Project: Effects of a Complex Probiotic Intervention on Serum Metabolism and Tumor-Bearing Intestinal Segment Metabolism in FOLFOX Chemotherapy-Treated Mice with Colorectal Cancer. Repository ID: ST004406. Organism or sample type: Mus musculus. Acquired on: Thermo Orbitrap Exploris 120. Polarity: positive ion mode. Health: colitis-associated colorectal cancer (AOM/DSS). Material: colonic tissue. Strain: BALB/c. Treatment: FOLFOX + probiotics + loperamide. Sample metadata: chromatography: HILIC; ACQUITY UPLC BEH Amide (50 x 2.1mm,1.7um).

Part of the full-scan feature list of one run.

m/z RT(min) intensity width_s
289.032 0.82 1.7e5 8
416.300 0.83 9.2e5 19
191.081 0.83 7.9e5 23
444.332 0.83 4.0e5 6
776.577 0.83 3.6e5 11
162.055 0.83 2.5e5 25
199.080 0.83 2.3e5 4
294.119 0.83 2.2e5 13
172.063 0.83 1.9e5 23
363.253 0.83 1.9e5 9
221.092 0.84 7.0e5 4
204.065 0.84 5.6e5 4
207.076 0.84 5.1e5 21
88.076 0.84 4.4e5 25
174.079 0.84 3.6e5 21
125.071 0.84 3.4e5 33
433.198 0.84 2.4e5 5
412.269 0.84 2.4e5 8
214.253 0.84 2.2e5 14
100.112 0.84 1.8e5 25
284.295 0.84 1.7e5 9
177.066 0.86 6.8e5 25
299.089 0.86 4.4e5 22
471.183 0.86 4.4e5 5
97.040 0.86 2.9e5 30
175.082 0.86 2.5e5 3
333.069 0.86 2.5e5 9
337.085 0.86 2.5e5 23
146.060 0.86 2.3e5 25
417.225 0.86 2.2e5 7
417.118 0.86 2.1e5 5
414.285 0.86 2.1e5 6
530.345 0.86 1.8e5 13
205.061 0.86 1.7e5 25
235.119 0.87 1.3e6 6
180.087 0.87 1.2e6 5
218.092 0.87 2.1e5 23
212.164 0.87 1.8e5 5
303.166 0.87 1.7e5 3
340.107 0.87 1.7e5 21
260.160 0.88 7.6e5 4
169.060 0.88 3.1e5 22
104.070 0.88 1.9e5 23
181.028 0.89 1.1e6 25
282.279 0.89 2.5e5 5
331.198 0.89 1.9e5 7
272.294 0.89 1.7e5 8
392.164 0.89 1.7e5 10
262.140 0.90 8.9e5 4
467.277 0.90 7.3e5 13
300.289 0.90 6.0e5 4
313.154 0.90 5.1e5 13
356.104 0.90 4.4e5 5
430.389 0.90 4.1e5 5
371.229 0.90 3.3e5 13
175.050 0.90 2.5e5 26
190.069 0.90 2.3e5 23
200.103 0.91 2.4e6 3
201.087 0.91 1.7e6 3
485.287 0.91 1.3e6 13
170.092 0.91 8.3e5 11
175.086 0.91 6.0e5 24
240.095 0.91 5.3e5 4
316.284 0.91 5.2e5 4
507.269 0.91 4.5e5 12
256.069 0.91 4.5e5 4
330.196 0.91 4.1e5 4
273.090 0.91 3.1e5 4
86.096 0.91 3.0e5 23
125.038 0.91 2.7e5 3
377.230 0.91 2.6e5 5
304.284 0.91 2.6e5 3
313.273 0.91 2.1e5 12
594.413 0.91 2.1e5 13
340.129 0.91 2.0e5 5
319.227 0.91 2.0e5 3
172.206 0.91 1.9e5 13
449.266 0.91 1.9e5 13
439.143 0.92 1.4e6 12
70.029 0.92 9.9e5 27
288.155 0.92 8.8e5 5
341.073 0.92 3.7e5 4
523.243 0.92 3.4e5 11
72.081 0.92 3.1e5 23
378.094 0.92 1.7e5 16
186.221 0.93 2.0e6 20
137.046 0.93 6.9e5 11
87.055 0.93 4.3e5 27
126.102 0.93 3.0e5 23
100.076 0.93 1.9e5 34
335.222 0.94 1.3e6 12
402.358 0.94 1.1e6 6
317.211 0.94 9.6e5 9
104.992 0.94 2.8e5 21
391.188 0.94 2.0e5 7
271.140 0.94 1.9e5 5
339.137 0.94 1.9e5 11
508.192 0.95 1.7e5 6
200.996 0.95 1.7e5 23
188.201 0.97 5.5e5 5
